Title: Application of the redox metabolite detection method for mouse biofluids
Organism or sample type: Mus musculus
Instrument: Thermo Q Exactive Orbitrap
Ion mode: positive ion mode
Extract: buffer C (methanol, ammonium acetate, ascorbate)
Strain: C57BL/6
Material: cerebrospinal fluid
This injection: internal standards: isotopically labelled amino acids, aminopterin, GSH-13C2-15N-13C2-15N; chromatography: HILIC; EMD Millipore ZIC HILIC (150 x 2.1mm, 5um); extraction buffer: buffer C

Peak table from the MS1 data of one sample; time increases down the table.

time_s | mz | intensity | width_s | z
357 | 535.265 | 2.4e4 | 20 | -
357 | 449.293 | 2.2e4 | 36 | -
357 | 300.201 | 2.0e4 | 14 | -
358 | 269.088 | 4.6e4 | 21 | -
358 | 263.076 | 2.6e4 | 27 | -
358 | 240.096 | 2.5e4 | 41 | -
358 | 760.218 | 2.2e4 | 69 | -
358 | 322.258 | 1.5e4 | 6 | -
360 | 307.043 | 2.9e4 | 17 | -
360 | 193.159 | 2.3e4 | 44 | -
360 | 116.016 | 2.1e4 | 14 | -
360 | 176.001 | 2.1e4 | 18 | -
360 | 238.180 | 2.0e4 | 45 | -
360 | 91.054 | 1.9e4 | 47 | -
360 | 291.252 | 1.8e4 | 8 | -
360 | 187.096 | 1.6e4 | 9 | -
361 | 177.112 | 2.3e4 | 38 | -
361 | 416.214 | 1.8e4 | 18 | -
361 | 235.154 | 1.8e4 | 14 | -
361 | 361.222 | 1.5e4 | 35 | -
363 | 144.175 | 2.2e4 | 69 | -
363 | 278.012 | 1.7e4 | 12 | -
363 | 103.956 | 1.6e4 | 11 | -
364 | 175.071 | 3.1e4 | 18 | -
364 | 190.993 | 3.0e4 | 32 | -
364 | 321.975 | 2.3e4 | 45 | -
366 | 549.412 | 3.1e4 | 69 | -
366 | 414.986 | 3.0e4 | 24 | -
366 | 129.066 | 2.2e4 | 11 | -
366 | 489.361 | 1.9e4 | 26 | -
366 | 122.096 | 1.9e4 | 9 | -
366 | 262.994 | 1.8e4 | 14 | -
367 | 98.984 | 4.6e4 | 91 | -
367 | 418.948 | 3.8e4 | 41 | -
367 | 295.023 | 3.2e4 | 23 | -
367 | 121.101 | 1.9e4 | 15 | -
367 | 221.074 | 1.8e4 | 12 | -
367 | 143.154 | 1.6e4 | 12 | -
369 | 314.146 | 2.6e4 | 47 | -
369 | 522.384 | 2.2e4 | 24 | -
369 | 198.014 | 1.5e4 | 14 | -
370 | 155.054 | 4.3e4 | 17 | -
370 | 134.117 | 2.8e4 | 29 | -
370 | 658.509 | 2.1e4 | 11 | -
370 | 376.305 | 1.6e4 | 11 | -
372 | 277.102 | 4.7e4 | 21 | -
372 | 436.959 | 3.5e4 | 29 | -
372 | 229.043 | 2.6e4 | 36 | -
372 | 279.046 | 2.0e4 | 27 | -
373 | 144.987 | 8.3e4 | 32 | -
373 | 261.120 | 5.4e4 | 66 | -
373 | 193.054 | 5.2e4 | 39 | -
373 | 432.105 | 2.2e4 | 29 | -
373 | 72.081 | 1.8e4 | 6 | -
373 | 554.980 | 1.7e4 | 12 | -
373 | 151.075 | 1.7e4 | 15 | -
373 | 120.089 | 1.6e4 | 11 | -
375 | 218.987 | 6.6e4 | 39 | -
375 | 215.164 | 3.4e4 | 29 | -
375 | 469.017 | 2.6e4 | 26 | -
375 | 166.071 | 2.1e4 | 35 | -
375 | 275.163 | 1.9e4 | 9 | -
375 | 172.982 | 1.8e4 | 27 | -
375 | 141.051 | 1.6e4 | 11 | -
375 | 580.321 | 1.5e4 | 12 | -
377 | 126.066 | 1.6e4 | 9 | -
378 | 193.008 | 3.2e4 | 47 | -
378 | 129.139 | 3.2e4 | 35 | -
378 | 230.006 | 3.0e4 | 17 | -
378 | 557.246 | 2.8e4 | 54 | -
378 | 124.024 | 2.6e4 | 20 | -
378 | 448.991 | 2.5e4 | 32 | -
378 | 98.975 | 2.4e4 | 14 | -
378 | 90.091 | 2.3e4 | 98 | -
378 | 259.190 | 1.7e4 | 14 | -
380 | 255.008 | 8.0e4 | 26 | -
380 | 140.002 | 7.7e4 | 24 | -
380 | 222.055 | 3.8e4 | 24 | -
380 | 170.165 | 3.6e4 | 121 | -
380 | 199.039 | 2.9e4 | 14 | -
380 | 496.420 | 2.5e4 | 26 | -
380 | 206.077 | 2.4e4 | 21 | -
380 | 183.061 | 2.4e4 | 9 | -
380 | 212.212 | 1.7e4 | 8 | -
381 | 219.097 | 8.1e4 | 9 | -
381 | 241.079 | 4.4e4 | 9 | -
381 | 198.087 | 4.3e4 | 9 | -
381 | 142.035 | 3.8e4 | 24 | -
381 | 432.996 | 3.6e4 | 32 | -
381 | 209.003 | 2.6e4 | 39 | -
381 | 190.972 | 2.2e4 | 26 | -
381 | 329.159 | 1.8e4 | 27 | -
381 | 137.096 | 1.8e4 | 11 | -
383 | 174.076 | 7.0e4 | 27 | -
383 | 341.047 | 4.7e4 | 9 | -
383 | 158.012 | 3.1e4 | 23 | -
383 | 200.036 | 3.0e4 | 11 | -
383 | 139.075 | 2.7e4 | 124 | -
383 | 535.264 | 2.5e4 | 33 | -
383 | 268.190 | 2.4e4 | 89 | -
383 | 155.075 | 2.3e4 | 14 | -
383 | 118.050 | 2.0e4 | 35 | -
384 | 319.065 | 6.0e4 | 8 | -
384 | 104.053 | 5.0e4 | 9 | -
384 | 453.233 | 4.5e4 | 12 | -
384 | 142.050 | 2.7e4 | 32 | -
384 | 364.123 | 2.4e4 | 8 | -
386 | 194.048 | 8.5e4 | 8 | -
386 | 171.076 | 6.6e4 | 9 | -
386 | 234.144 | 5.5e4 | 6 | -
386 | 129.066 | 3.7e4 | 17 | -
386 | 84.044 | 2.8e4 | 12 | -
386 | 550.216 | 2.3e4 | 35 | -
386 | 452.394 | 2.3e4 | 24 | -
386 | 215.164 | 1.9e4 | 12 | -
386 | 425.363 | 1.9e4 | 14 | -
386 | 163.112 | 1.8e4 | 12 | -
387 | 176.037 | 4.5e4 | 8 | -
387 | 90.055 | 2.9e4 | 18 | -
387 | 162.112 | 2.6e4 | 20 | -
387 | 143.081 | 2.3e4 | 32 | -
387 | 154.050 | 2.3e4 | 35 | -
387 | 355.116 | 2.3e4 | 27 | -
387 | 196.105 | 2.2e4 | 32 | -
387 | 113.023 | 2.1e4 | 8 | -
387 | 510.310 | 1.9e4 | 14 | -
389 | 186.944 | 5.5e4 | 8 | -
389 | 466.932 | 3.9e4 | 6 | -
389 | 466.917 | 3.2e4 | 9 | -
389 | 172.966 | 3.2e4 | 8 | -
389 | 532.959 | 3.1e4 | 6 | -
389 | 199.063 | 3.1e4 | 12 | -
389 | 183.138 | 2.2e4 | 56 | -
389 | 174.112 | 2.2e4 | 20 | -
389 | 126.091 | 2.0e4 | 56 | -
389 | 242.284 | 1.6e4 | 15 | -
389 | 279.180 | 1.4e4 | 23 | -
390 | 211.996 | 2.8e4 | 6 | -
390 | 213.185 | 2.2e4 | 47 | -
390 | 193.002 | 2.1e4 | 44 | -
392 | 128.071 | 2.3e4 | 84 | -
392 | 319.284 | 2.3e4 | 24 | -
392 | 247.226 | 2.2e4 | 47 | -
392 | 116.071 | 2.0e4 | 21 | -
392 | 477.397 | 1.8e4 | 21 | -
393 | 182.190 | 6.6e4 | 44 | -
393 | 850.782 | 2.7e4 | 39 | -
393 | 116.107 | 2.4e4 | 71 | -
393 | 601.522 | 2.3e4 | 15 | -
393 | 317.149 | 2.2e4 | 24 | -
393 | 122.096 | 2.1e4 | 38 | -
393 | 712.642 | 1.9e4 | 21 | -
393 | 220.199 | 1.7e4 | 24 | -
395 | 222.097 | 4.5e4 | 39 | -
395 | 487.178 | 4.1e4 | 11 | -
395 | 211.180 | 2.2e4 | 6 | -
395 | 277.237 | 2.0e4 | 53 | -
395 | 326.146 | 1.9e4 | 20 | -
395 | 87.044 | 1.6e4 | 8 | -
395 | 294.263 | 1.4e4 | 9 | -
396 | 266.074 | 7.6e4 | 21 | -
396 | 188.129 | 2.5e4 | 190 | -
396 | 121.101 | 2.3e4 | 20 | -
396 | 214.191 | 2.3e4 | 21 | -
396 | 448.991 | 2.2e4 | 12 | -
396 | 90.091 | 1.8e4 | 12 | -
396 | 116.016 | 1.4e4 | 9 | -
398 | 157.122 | 2.8e4 | 219 | -
398 | 136.076 | 2.0e4 | 45 | -
398 | 133.101 | 1.7e4 | 12 | -
399 | 186.076 | 4.2e4 | 42 | -
399 | 159.076 | 3.4e4 | 26 | -
399 | 212.164 | 2.0e4 | 24 | -
401 | 245.160 | 4.8e4 | 18 | -
401 | 686.199 | 2.5e4 | 127 | -
401 | 476.321 | 2.4e4 | 86 | -
401 | 333.299 | 1.9e4 | 32 | -
401 | 277.179 | 1.9e4 | 15 | -
401 | 557.246 | 1.6e4 | 11 | -
401 | 832.238 | 1.4e4 | 17 | -
402 | 200.016 | 3.4e4 | 32 | -
402 | 160.024 | 2.7e4 | 18 | -
402 | 164.136 | 2.5e4 | 223 | -
402 | 223.092 | 2.3e4 | 9 | -
402 | 187.096 | 1.8e4 | 17 | -
402 | 235.154 | 1.4e4 | 15 | -
404 | 178.035 | 5.1e4 | 39 | -
404 | 246.094 | 4.6e4 | 23 | -
404 | 195.061 | 4.5e4 | 24 | -
404 | 321.093 | 2.7e4 | 20 | -
404 | 168.138 | 2.0e4 | 42 | -
404 | 159.065 | 2.0e4 | 27 | -
404 | 190.071 | 1.8e4 | 14 | -
405 | 247.042 | 3.4e4 | 12 | -
405 | 684.611 | 2.8e4 | 56 | -
405 | 152.057 | 2.0e4 | 11 | -
407 | 466.981 | 5.8e4 | 21 | -
407 | 879.023 | 4.1e4 | 9 | -
407 | 296.981 | 3.2e4 | 26 | -
407 | 339.975 | 2.7e4 | 20 | -
407 | 643.020 | 2.4e4 | 12 | -
407 | 481.067 | 2.3e4 | 9 | -
407 | 205.118 | 2.2e4 | 15 | -
407 | 637.015 | 2.1e4 | 8 | -
407 | 314.034 | 1.9e4 | 8 | -
407 | 388.341 | 1.5e4 | 18 | -
408 | 157.061 | 7.2e4 | 15 | -
408 | 190.972 | 6.6e4 | 21 | -
408 | 367.143 | 5.5e4 | 17 | -
408 | 600.519 | 5.4e4 | 42 | -
408 | 338.341 | 2.9e4 | 9 | -
408 | 930.845 | 2.9e4 | 42 | -
408 | 658.997 | 2.6e4 | 11 | -
408 | 308.279 | 2.6e4 | 11 | -
408 | 614.482 | 2.5e4 | 51 | -
408 | 230.175 | 2.2e4 | 12 | -
408 | 219.004 | 2.2e4 | 9 | -
408 | 74.098 | 2.1e4 | 11 | -
408 | 429.011 | 2.0e4 | 12 | -
408 | 760.218 | 2.0e4 | 21 | -
408 | 305.303 | 1.8e4 | 38 | -
408 | 181.028 | 1.8e4 | 8 | -
408 | 187.133 | 1.6e4 | 12 | -
410 | 144.987 | 7.4e4 | 38 | -
410 | 554.980 | 6.1e4 | 20 | -
410 | 236.059 | 2.1e4 | 41 | -
410 | 197.117 | 1.8e4 | 15 | -
410 | 326.377 | 1.8e4 | 8 | -
410 | 262.994 | 1.6e4 | 17 | -
411 | 148.097 | 3.9e4 | 23 | -
411 | 251.034 | 3.7e4 | 26 | -
411 | 222.112 | 1.8e4 | 12 | -
411 | 126.066 | 1.6e4 | 11 | -
413 | 275.087 | 2.7e4 | 32 | -
413 | 405.299 | 2.2e4 | 71 | -
413 | 539.163 | 1.9e4 | 21 | -
413 | 278.012 | 1.9e4 | 12 | -
413 | 182.009 | 1.8e4 | 8 | -
414 | 181.061 | 4.7e4 | 15 | -
414 | 151.050 | 3.5e4 | 14 | -
414 | 418.948 | 3.5e4 | 36 | -
414 | 448.085 | 2.8e4 | 27 | -
414 | 118.050 | 2.5e4 | 35 | -
414 | 280.150 | 2.5e4 | 12 | -
414 | 319.284 | 2.2e4 | 21 | -
414 | 127.050 | 2.2e4 | 14 | -
414 | 444.989 | 2.1e4 | 15 | -
414 | 372.318 | 1.9e4 | 35 | -
416 | 573.491 | 7.1e4 | 41 | -
416 | 207.062 | 5.1e4 | 15 | -
416 | 166.107 | 4.0e4 | 63 | -
416 | 203.183 | 3.4e4 | 72 | -
416 | 364.136 | 3.2e4 | 115 | -
416 | 628.549 | 3.1e4 | 119 | -
416 | 341.397 | 2.7e4 | 14 | -
416 | 336.105 | 2.5e4 | 50 | -
416 | 195.138 | 2.0e4 | 41 | -
416 | 146.081 | 1.9e4 | 27 | -
416 | 277.179 | 1.9e4 | 11 | -
416 | 425.363 | 1.8e4 | 15 | -
416 | 177.112 | 1.8e4 | 30 | -
417 | 239.063 | 8.5e4 | 14 | -
417 | 203.139 | 8.4e4 | 14 | -
417 | 160.097 | 2.7e4 | 15 | -
417 | 169.061 | 2.2e4 | 12 | -
417 | 329.159 | 2.1e4 | 11 | -
419 | 469.017 | 3.7e4 | 50 | -
419 | 158.045 | 2.9e4 | 12 | -
419 | 155.010 | 2.9e4 | 6 | -
419 | 546.463 | 2.7e4 | 57 | -
419 | 621.438 | 2.5e4 | 32 | -
420 | 240.109 | 4.5e4 | 36 | -
420 | 173.118 | 2.3e4 | 17 | -
422 | 257.074 | 7.0e4 | 20 | -
422 | 196.980 | 6.9e4 | 35 | -
422 | 175.071 | 4.5e4 | 15 | -
422 | 193.008 | 3.1e4 | 36 | -
422 | 140.118 | 2.9e4 | 100 | -
422 | 197.053 | 2.8e4 | 9 | -
422 | 244.932 | 2.2e4 | 18 | -
422 | 145.122 | 1.8e4 | 14 | -
422 | 279.180 | 1.7e4 | 24 | -
423 | 243.170 | 8.2e4 | 17 | -
423 | 126.055 | 3.8e4 | 48 | -
423 | 84.044 | 2.7e4 | 38 | -
423 | 193.159 | 2.7e4 | 32 | -
423 | 196.126 | 2.6e4 | 15 | -
423 | 246.060 | 2.6e4 | 15 | -
423 | 280.162 | 2.4e4 | 128 | -
423 | 291.252 | 2.4e4 | 95 | -
423 | 213.048 | 2.3e4 | 35 | -
423 | 550.217 | 2.3e4 | 23 | -
423 | 127.086 | 2.2e4 | 11 | -
423 | 144.102 | 1.9e4 | 24 | -
423 | 157.086 | 1.8e4 | 29 | -
425 | 72.081 | 6.3e4 | 21 | -
425 | 228.050 | 5.2e4 | 15 | -
425 | 169.170 | 3.2e4 | 107 | -
425 | 448.991 | 2.6e4 | 35 | -
425 | 614.482 | 2.4e4 | 35 | -
425 | 118.065 | 2.0e4 | 26 | -
425 | 158.190 | 1.7e4 | 26 | -
425 | 129.091 | 1.6e4 | 17 | -
426 | 123.097 | 3.6e4 | 15 | -
426 | 535.264 | 2.9e4 | 30 | -
426 | 156.065 | 2.2e4 | 14 | -
426 | 137.096 | 1.9e4 | 20 | -
426 | 221.138 | 1.9e4 | 21 | -
426 | 322.076 | 1.8e4 | 9 | -
428 | 109.101 | 2.9e4 | 265 | -
428 | 175.043 | 2.9e4 | 48 | -
428 | 332.005 | 2.9e4 | 100 | -
428 | 270.217 | 2.7e4 | 106 | -
428 | 557.246 | 2.5e4 | 33 | -
428 | 436.959 | 2.5e4 | 9 | -
428 | 170.117 | 2.2e4 | 94 | -
428 | 156.102 | 2.2e4 | 35 | -
428 | 87.044 | 2.1e4 | 30 | -
428 | 187.133 | 1.8e4 | 9 | -
428 | 199.133 | 1.8e4 | 15 | -
428 | 238.180 | 1.8e4 | 12 | -
428 | 259.190 | 1.6e4 | 14 | -
429 | 131.085 | 2.9e4 | 303 | -
429 | 193.002 | 2.1e4 | 26 | -
429 | 213.185 | 1.8e4 | 8 | -
431 | 189.073 | 5.8e4 | 12 | -
431 | 215.035 | 3.1e4 | 29 | -
431 | 180.110 | 2.7e4 | 134 | -
431 | 154.086 | 2.7e4 | 57 | -
431 | 326.377 | 2.4e4 | 12 | -
431 | 533.387 | 2.4e4 | 21 | -
431 | 119.090 | 2.1e4 | 15 | -
431 | 141.066 | 2.0e4 | 6 | -
431 | 240.096 | 2.0e4 | 21 | -
431 | 107.085 | 1.5e4 | 9 | -
432 | 115.123 | 6.5e4 | 66 | -
432 | 358.980 | 3.9e4 | 183 | -
432 | 144.927 | 3.3e4 | 38 | -
432 | 229.043 | 2.9e4 | 29 | -
432 | 215.164 | 1.9e4 | 9 | -
434 | 128.034 | 2.1e4 | 41 | -
437 | 127.112 | 2.8e4 | 362 | -
437 | 166.071 | 2.1e4 | 33 | -
437 | 155.047 | 1.9e4 | 33 | -
438 | 150.998 | 7.3e4 | 15 | -
438 | 285.058 | 7.2e4 | 20 | -
438 | 308.133 | 5.0e4 | 30 | -
438 | 159.065 | 2.8e4 | 9 | -
438 | 314.146 | 2.7e4 | 66 | -
438 | 120.044 | 2.2e4 | 127 | -
438 | 179.143 | 1.7e4 | 14 | -
440 | 90.091 | 5.2e4 | 35 | -
440 | 466.017 | 4.0e4 | 23 | -
440 | 404.235 | 2.9e4 | 127 | -
440 | 166.086 | 2.3e4 | 26 | -
440 | 273.991 | 1.9e4 | 12 | -
440 | 665.465 | 1.8e4 | 23 | -
440 | 187.096 | 1.8e4 | 23 | -
441 | 139.018 | 7.0e4 | 51 | -
441 | 267.983 | 3.4e4 | 15 | -
441 | 656.581 | 2.2e4 | 14 | -
441 | 154.134 | 2.0e4 | 14 | -
441 | 136.112 | 1.8e4 | 9 | -
443 | 422.195 | 4.6e4 | 20 | -
443 | 264.079 | 4.3e4 | 21 | -
443 | 122.080 | 3.9e4 | 17 | -
443 | 122.089 | 3.8e4 | 11 | -
443 | 200.201 | 2.6e4 | 39 | -
443 | 248.016 | 2.2e4 | 30 | -
443 | 408.368 | 1.9e4 | 21 | -
444 | 121.087 | 3.1e4 | 18 | -
444 | 175.112 | 2.7e4 | 84 | -
444 | 189.148 | 2.6e4 | 63 | -
444 | 306.300 | 2.2e4 | 87 | -
444 | 832.238 | 2.1e4 | 36 | -
444 | 165.051 | 1.8e4 | 21 | -
446 | 119.034 | 7.7e4 | 20 | -
446 | 219.097 | 2.5e4 | 15 | -
446 | 489.361 | 2.0e4 | 32 | -
446 | 199.071 | 1.8e4 | 12 | -
446 | 145.122 | 1.5e4 | 12 | -
447 | 247.092 | 5.8e4 | 15 | -
447 | 111.092 | 3.6e4 | 42 | -
447 | 247.226 | 2.1e4 | 42 | -
447 | 91.054 | 2.1e4 | 48 | -
447 | 177.112 | 1.5e4 | 9 | -
449 | 155.118 | 3.0e4 | 267 | -
449 | 374.062 | 2.7e4 | 57 | -
449 | 203.139 | 2.6e4 | 9 | -
449 | 535.264 | 2.6e4 | 14 | -
449 | 539.163 | 2.1e4 | 29 | -
449 | 122.096 | 2.0e4 | 18 | -
449 | 326.146 | 1.9e4 | 26 | -
449 | 240.096 | 1.7e4 | 18 | -
449 | 172.024 | 1.7e4 | 11 | -
449 | 476.198 | 1.5e4 | 18 | -
450 | 147.044 | 4.1e4 | 21 | -
450 | 399.146 | 4.0e4 | 14 | -
450 | 465.033 | 3.9e4 | 15 | -
450 | 220.081 | 3.7e4 | 32 | -
